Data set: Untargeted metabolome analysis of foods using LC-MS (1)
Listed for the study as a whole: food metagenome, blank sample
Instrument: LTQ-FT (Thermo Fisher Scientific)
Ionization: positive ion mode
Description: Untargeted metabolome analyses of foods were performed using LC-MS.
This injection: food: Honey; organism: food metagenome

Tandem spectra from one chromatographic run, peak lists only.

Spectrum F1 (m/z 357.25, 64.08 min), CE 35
175.0215	27
263.1848	26
321.1887	59
339.2868	999
349.1965	26

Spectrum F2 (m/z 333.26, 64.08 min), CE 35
229.2026	52
241.0560	53
251.0563	208
268.9670	33
279.2225	224
287.1934	71
297.0757	302
298.9910	24
302.2626	36
304.1180	21
315.1663	999
316.2308	31

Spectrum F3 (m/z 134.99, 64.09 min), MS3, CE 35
92.9761	294
106.9453	999
119.0396	99

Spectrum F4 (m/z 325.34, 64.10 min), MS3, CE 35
108.0729	46
109.0387	73
123.2172	84
129.0084	121
142.9422	59
154.9995	34
158.9255	35
160.7805	31
169.1071	111
171.1055	56
172.9214	59
183.2757	106
195.0081	67
196.9117	37
209.5738	40
210.8698	112
213.1512	36
218.8436	45
223.1463	166
239.2162	43
243.2936	78
247.0915	180
249.3894	101
255.1843	70
283.1664	49
297.5693	62
307.3220	999
316.3063	65

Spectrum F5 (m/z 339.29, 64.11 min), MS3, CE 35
149.0846	52
158.8957	26
174.9664	33
187.1467	85
209.1789	65
211.3820	35
213.3049	23
242.8144	25
248.7241	35
275.2704	26
285.1986	71
293.3557	23
303.0492	47
315.5140	87
321.3371	999

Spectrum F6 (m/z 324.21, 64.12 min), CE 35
212.1493	42
268.2395	999

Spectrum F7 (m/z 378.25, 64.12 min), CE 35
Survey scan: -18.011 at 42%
126.0649	140
140.9633	163
145.8259	97
146.9348	95
154.9536	67
185.0906	100
212.1629	140
213.2291	122
216.7625	181
235.0480	61
272.9730	123
296.8154	285
304.2832	173
323.1191	145
331.8928	111
334.2819	145
342.1859	361
343.1713	588
360.2589	999

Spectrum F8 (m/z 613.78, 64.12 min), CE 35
297.2510	201
341.0103	168
383.2205	261
390.0297	274
403.1364	409
433.4640	272
449.8956	180
451.1489	743
468.3018	872
485.0485	419
498.8323	690
513.3447	199
522.7028	999
525.8885	431
550.1259	125
553.7857	870
567.8848	293
577.0408	115
585.6943	336
593.4628	588
595.1694	612
595.9187	759
605.2025	989

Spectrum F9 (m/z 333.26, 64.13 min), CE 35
173.1646	31
201.2557	69
215.1424	20
221.1781	52
223.0038	82
229.1299	45
233.0693	75
251.0771	229
254.7930	25
271.1409	35
273.2785	20
277.2837	63
279.1765	237
287.2020	152
297.1924	414
306.1371	64
315.1251	999
315.9656	68
318.2670	85

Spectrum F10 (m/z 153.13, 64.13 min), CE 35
81.0726	34
92.9367	129
95.0654	55
106.9649	111
108.9922	63
135.1041	999

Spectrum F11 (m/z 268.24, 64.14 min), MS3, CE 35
212.1342	999
252.1968	70

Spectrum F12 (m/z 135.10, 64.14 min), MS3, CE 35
78.8843	69
92.9364	366
106.9832	999
118.9976	101
